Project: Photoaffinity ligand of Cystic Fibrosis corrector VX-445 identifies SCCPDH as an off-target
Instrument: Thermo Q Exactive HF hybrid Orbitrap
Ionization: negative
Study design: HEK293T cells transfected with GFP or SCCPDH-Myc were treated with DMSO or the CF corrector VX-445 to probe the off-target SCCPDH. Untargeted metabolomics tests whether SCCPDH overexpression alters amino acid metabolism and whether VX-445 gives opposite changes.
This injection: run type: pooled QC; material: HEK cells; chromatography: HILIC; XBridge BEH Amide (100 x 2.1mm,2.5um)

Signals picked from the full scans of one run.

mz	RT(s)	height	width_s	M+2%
191.019	693	1.4e5	4	-
132.867	693	1.1e5	4	-
89.024	694	1.9e5	6	-
132.867	694	1.1e5	2	-
134.047	695	5.9e4	21	-
90.010	696	5.3e4	4	-
95.025	696	2.9e4	22	-
112.985	696	1.9e5	8	-
89.024	696	1.9e5	2	-
191.019	697	1.6e5	4	-
146.960	697	9.2e4	3	-
116.928	698	3.8e4	46	-
107.024	699	4.6e4	6	-
78.959	699	1.8e5	5	-
132.867	699	1.1e5	3	-
158.978	699	5.8e4	24	-
191.019	700	1.6e5	2	-
112.985	702	1.9e5	3	-
190.928	702	7.0e4	4	-
91.030	702	2.7e4	18	-
132.867	702	1.2e5	2	-
191.019	703	1.8e5	1	-
132.867	703	1.1e5	2	-
146.938	705	5.8e4	42	-
95.025	705	3.1e4	17	-
112.985	706	1.9e5	4	-
89.024	707	2.0e5	6	-
132.867	707	1.2e5	4	-
146.938	708	5.2e4	6	-
190.928	708	7.3e4	3	-
338.989	711	9.2e4	12	-
112.985	712	2.0e5	5	-
132.867	713	1.2e5	3	-
190.928	713	7.3e4	5	-
90.010	715	5.2e4	11	-
112.985	715	1.9e5	3	-
158.978	716	4.8e4	41	-
132.867	716	1.3e5	2	-
190.928	717	7.1e4	2	-
89.024	717	2.0e5	23	-
112.985	717	2.0e5	4	-
78.959	717	1.7e5	23	-
90.010	717	5.1e4	2	-
146.938	718	5.0e4	6	-
90.010	719	5.0e4	3	-
190.928	719	7.3e4	2	-
146.961	719	6.1e4	51	-
107.025	720	4.6e4	28	-
112.985	721	2.0e5	3	-
134.046	721	5.8e4	14	-
91.030	722	2.8e4	10	-
194.946	723	3.1e4	176	-
146.938	724	5.3e4	1	-
107.025	724	4.5e4	6	-
524.930	725	3.2e4	123	-
132.867	726	1.3e5	4	-
134.047	726	5.8e4	3	-
90.010	726	5.0e4	2	-
116.928	726	3.4e4	3	-
132.867	728	1.3e5	3	-
95.025	728	3.1e4	32	-
146.938	729	5.4e4	4	-
191.019	729	2.4e5	23	-
104.025	730	3.9e4	114	-
90.010	730	5.7e4	8	-
132.867	730	1.3e5	4	-
146.938	730	5.9e4	5	-
121.040	730	3.2e4	122	-
91.030	730	2.9e4	64	-
112.985	730	2.0e5	5	-
78.959	731	1.6e5	5	-
190.928	732	8.0e4	2	-
547.958	734	1.2e5	220	-
107.025	734	4.6e4	22	-
386.939	735	2.8e4	10	-
190.928	736	8.6e4	2	-
90.010	736	5.1e4	2	-
132.867	737	1.3e5	3	-
90.010	737	5.3e4	1	-
191.019	738	2.5e5	7	-
104.025	738	4.0e4	12	-
191.019	739	2.4e5	1	-
112.985	739	2.0e5	11	-
132.867	739	1.3e5	2	-
146.938	740	6.3e4	5	-
191.019	741	2.5e5	2	-
190.928	741	8.9e4	6	-
134.047	741	6.2e4	15	-
78.959	743	1.6e5	8	-
112.985	743	1.9e5	2	-
146.938	743	6.1e4	4	-
90.010	745	5.5e4	15	-
146.938	745	6.5e4	2	-
190.928	746	9.3e4	3	-
134.046	746	6.4e4	6	-
112.985	747	1.9e5	3	-
132.867	747	1.3e5	4	-
190.928	748	9.3e4	3	-
89.024	749	1.9e5	13	-
112.985	750	2.0e5	16	-
132.867	750	1.3e5	3	-
190.928	750	9.5e4	3	-
104.025	751	4.0e4	8	-
78.959	752	1.6e5	16	-
107.025	752	4.7e4	4	-
109.040	753	3.9e4	63	-
191.019	753	2.5e5	4	-
190.928	753	1.0e5	3	-
106.041	753	7.0e4	3	-
146.938	753	6.8e4	6	-
121.040	753	2.9e4	20	-
89.024	756	1.9e5	5	-
146.938	756	6.8e4	3	-
146.938	758	6.8e4	3	-
107.025	759	4.8e4	10	-
191.019	760	2.5e5	6	-
89.024	760	1.8e5	2	-
132.867	760	1.3e5	1	-
146.938	761	7.1e4	3	-
190.928	762	9.8e4	7	-
132.867	762	1.3e5	3	-
106.041	762	6.6e4	8	-
90.010	762	4.9e4	2	-
505.989	763	4.2e4	91	-
90.010	764	5.2e4	4	-
158.978	764	4.1e4	13	-
104.025	764	3.8e4	13	-
112.985	765	2.0e5	4	-
109.040	766	3.5e4	5	-
576.911	768	4.0e4	139	-
190.928	768	9.8e4	5	-
90.010	768	5.3e4	4	-
132.867	769	1.4e5	6	-
146.938	769	6.7e4	1	-
604.907	770	6.3e4	135	-
107.025	770	4.3e4	5	-
558.901	770	3.4e4	98	-
121.040	770	2.8e4	3	-
134.046	770	7.0e4	26	-
190.928	771	9.5e4	2	-
107.025	771	4.4e4	4	-
132.867	772	1.3e5	6	-
158.978	772	3.9e4	117	-
109.040	772	3.7e4	6	-
146.938	773	7.1e4	2	-
190.928	775	9.6e4	1	-
107.025	775	4.4e4	2	-
190.928	776	1.1e5	4	-
112.985	776	2.1e5	4	-
89.024	776	1.9e5	23	-
109.040	778	3.6e4	17	-
95.025	778	3.1e4	35	-
90.010	778	5.5e4	11	-
107.025	778	4.7e4	9	-
146.938	779	6.7e4	5	-
104.025	780	3.9e4	26	-
190.928	780	9.7e4	3	-
112.985	780	2.0e5	2	-
132.867	781	1.4e5	6	-
190.928	783	9.7e4	3	-
146.938	783	6.4e4	2	-
112.985	784	2.0e5	3	-
106.041	784	5.4e4	11	-
146.938	785	6.7e4	2	-
90.010	786	5.2e4	6	-
190.928	786	9.8e4	4	-
89.024	786	1.8e5	5	-
132.867	787	1.3e5	2	-
190.928	787	9.6e4	17	-
90.010	788	5.2e4	3	-
112.985	789	2.0e5	6	-
107.025	789	4.6e4	5	-
95.025	789	3.2e4	8	-
146.938	791	6.6e4	4	-
89.024	791	2.0e5	13	-
112.985	791	2.0e5	1	-
132.867	791	1.2e5	2	-
134.046	791	7.2e4	22	-
107.025	791	5.2e4	3	-
106.041	793	7.7e4	4	-
112.985	794	2.0e5	4	-
90.010	794	5.5e4	6	-
401.416	794	4.4e4	15	-
132.867	795	1.3e5	4	-
146.961	796	3.4e4	175	-
132.867	797	1.3e5	3	-
134.046	797	6.8e4	2	-
132.867	798	1.3e5	2	-
104.025	798	4.0e4	10	-
109.040	799	3.5e4	9	-
146.938	799	7.1e4	5	-
95.025	801	3.3e4	11	-
134.865	802	6.3e4	119	-
134.046	802	7.0e4	6	-
132.867	803	1.4e5	7	-
107.025	803	4.7e4	12	-
112.985	803	2.1e5	8	-
89.024	805	1.8e5	2	-
134.047	805	6.5e4	2	-
191.019	805	2.5e5	2	-
190.928	806	8.9e4	4	-
104.025	806	4.4e4	18	-
89.024	807	1.8e5	2	-
112.985	808	2.1e5	3	-
190.928	809	9.4e4	4	-
90.010	809	5.4e4	12	-
116.025	810	2.6e4	297	-
132.867	811	1.3e5	3	-
132.867	812	1.3e5	1	-
90.010	813	5.5e4	12	-
89.024	816	1.8e5	11	-
132.867	816	1.4e5	4	-
191.019	816	2.5e5	4	-
106.041	816	7.0e4	13	-
190.928	817	9.0e4	1	-
146.938	817	6.2e4	8	-
132.867	818	1.3e5	2	-
134.046	818	7.6e4	6	-
89.024	819	1.8e5	3	-
190.928	819	8.8e4	3	-
95.025	819	3.3e4	15	-
107.025	819	4.9e4	5	-
190.928	820	9.1e4	2	-
106.040	821	5.8e4	5	-
191.019	823	2.5e5	3	-
78.959	823	1.3e5	3	-
112.985	824	2.0e5	3	-
132.867	824	1.4e5	5	-
134.046	824	7.7e4	7	-
180.973	824	4.4e4	53	-
106.040	825	6.0e4	5	-
190.928	825	9.1e4	3	-
146.938	825	6.2e4	6	-
112.985	825	2.1e5	4	-
78.959	825	1.3e5	3	-
132.867	825	1.3e5	4	-
91.030	825	3.1e4	56	-
191.019	827	2.4e5	2	-
190.928	827	8.5e4	2	-
146.938	828	5.6e4	4	-
190.928	829	8.3e4	2	-
107.025	829	4.8e4	10	-
191.019	830	2.3e5	2	-
132.867	830	1.4e5	2	-
104.025	830	4.2e4	15	-
90.010	830	5.4e4	7	-
107.025	831	5.3e4	8	-
191.019	832	2.3e5	2	-
89.024	832	1.9e5	12	-
132.867	832	1.3e5	6	-
134.046	832	7.3e4	5	-
90.010	832	5.8e4	7	-
146.938	832	5.6e4	1	-
78.959	832	1.4e5	4	-
190.928	832	8.6e4	5	-
132.867	833	1.3e5	2	-
146.938	833	5.7e4	3	-
191.019	833	2.2e5	4	-
134.047	834	6.6e4	2	-
180.973	835	4.5e4	4	-
78.959	835	1.3e5	3	-
134.046	835	7.0e4	4	-
190.928	836	8.5e4	6	-
146.965	836	3.2e4	71	-
112.985	836	2.1e5	12	-
89.024	836	1.6e5	2	-
132.867	836	1.3e5	2	-
106.041	837	8.0e4	7	-
146.938	838	5.8e4	2	-
109.040	838	4.0e4	37	-
89.024	839	1.7e5	4	-
78.959	839	1.3e5	4	-
132.867	839	1.3e5	5	-
104.025	839	4.2e4	2	-
191.019	840	2.2e5	4	-
116.928	841	4.1e4	18	-
146.938	841	5.9e4	3	-
191.019	841	2.1e5	1	-
106.041	841	7.3e4	3	-
90.010	842	5.7e4	6	-
89.024	842	1.8e5	3	-
190.928	842	8.4e4	5	-
146.938	842	5.2e4	1	-
107.025	842	5.0e4	5	-
191.019	843	2.2e5	2	-
180.973	843	5.0e4	8	-
107.025	844	4.5e4	2	-
106.041	844	7.6e4	8	-
90.010	844	5.3e4	5	-
89.024	844	1.7e5	5	-
107.025	845	4.6e4	3	-
146.938	845	6.0e4	3	-
132.867	846	1.3e5	5	-
190.928	847	8.6e4	5	-
112.985	847	2.1e5	9	-
78.959	847	1.3e5	4	-
146.938	847	5.5e4	2	-
132.867	847	1.3e5	2	-
132.867	849	1.3e5	4	-
134.046	849	6.8e4	14	-
146.938	849	5.9e4	4	-
89.024	849	1.8e5	7	-
107.025	850	5.4e4	6	-
90.010	850	5.7e4	4	-
190.928	851	8.2e4	3	-
191.019	852	2.0e5	2	-
112.985	853	2.0e5	2	-
132.867	853	1.3e5	1	-
134.046	853	6.7e4	2	-
78.959	854	1.3e5	7	-
132.867	854	1.4e5	1	-
109.040	854	4.4e4	11	-
112.985	854	2.1e5	2	-
134.046	854	7.1e4	1	-
91.030	855	3.1e4	14	-
90.010	855	5.8e4	8	-
106.041	855	5.3e4	2	-
191.019	856	2.0e5	3	-
190.928	856	8.6e4	3	-
132.867	856	1.3e5	3	-
146.938	856	5.6e4	4	-
107.025	856	4.7e4	3	-
89.024	856	1.7e5	2	-
180.973	856	5.6e4	8	-
146.965	856	3.8e4	24	-
89.024	857	1.8e5	2	-
190.928	858	8.2e4	2	-
116.928	858	4.2e4	17	-
107.025	858	5.2e4	13	-
91.030	858	3.2e4	16	-
112.985	859	1.9e5	1	-
146.938	859	5.5e4	4	-
132.867	859	1.5e5	5	-
89.025	860	1.6e5	3	-
106.041	860	7.6e4	12	-
83.025	860	2.6e4	139	-
190.928	861	9.2e4	5	-
90.010	861	5.4e4	4	-
132.867	862	1.4e5	3	-
134.046	862	7.5e4	11	-
104.025	862	4.4e4	21	-
146.938	863	6.1e4	2	-
112.985	864	2.1e5	2	-
180.973	864	6.1e4	7	-
132.867	865	1.4e5	2	-
109.040	866	4.1e4	6	-
134.046	866	6.6e4	1	-
146.938	866	5.6e4	3	-
112.985	866	2.1e5	3	-
106.041	866	7.3e4	5	-
90.010	866	5.6e4	4	-
132.867	867	1.3e5	2	-
134.047	867	6.5e4	1	-
78.959	868	1.2e5	4	-
90.010	868	5.7e4	6	-
104.025	868	4.4e4	15	-
132.867	868	1.4e5	4	-
164.956	868	3.4e4	265	-
191.019	869	1.8e5	6	-
134.047	869	6.8e4	5	-
180.973	870	5.5e4	1	-
190.928	870	8.7e4	4	-
146.938	870	5.5e4	7	-
180.973	870	5.8e4	6	-
112.985	871	2.1e5	3	-
89.024	871	1.6e5	2	-
190.928	872	8.6e4	1	-
107.025	873	5.1e4	3	-
132.867	873	1.5e5	6	-
95.025	873	3.5e4	22	-
134.047	874	6.9e4	1	-
78.959	874	1.2e5	4	-
89.024	874	1.7e5	6	-
190.928	874	8.2e4	2	-
191.019	875	1.7e5	2	-
134.047	875	6.6e4	2	-
106.041	876	7.1e4	3	-
112.985	876	2.1e5	4	-
146.938	876	5.7e4	2	-
107.025	876	5.4e4	3	-
191.019	876	1.7e5	6	-
180.973	877	5.9e4	2	-
109.040	877	3.9e4	3	-
112.985	878	2.0e5	1	-
134.046	878	6.5e4	4	-
190.928	878	8.3e4	3	-
116.025	878	2.6e4	40	-
78.959	879	1.2e5	10	-
106.041	879	8.2e4	1	-
146.938	879	5.5e4	3	-
180.973	880	6.4e4	5	-
89.024	880	1.7e5	7	-
90.010	880	6.3e4	9	-
107.025	880	5.3e4	5	-
112.985	880	2.1e5	3	-
146.938	881	5.3e4	1	-
106.041	881	8.0e4	6	-
104.025	881	4.4e4	3	-
116.928	881	4.1e4	16	-
190.928	881	8.6e4	6	-
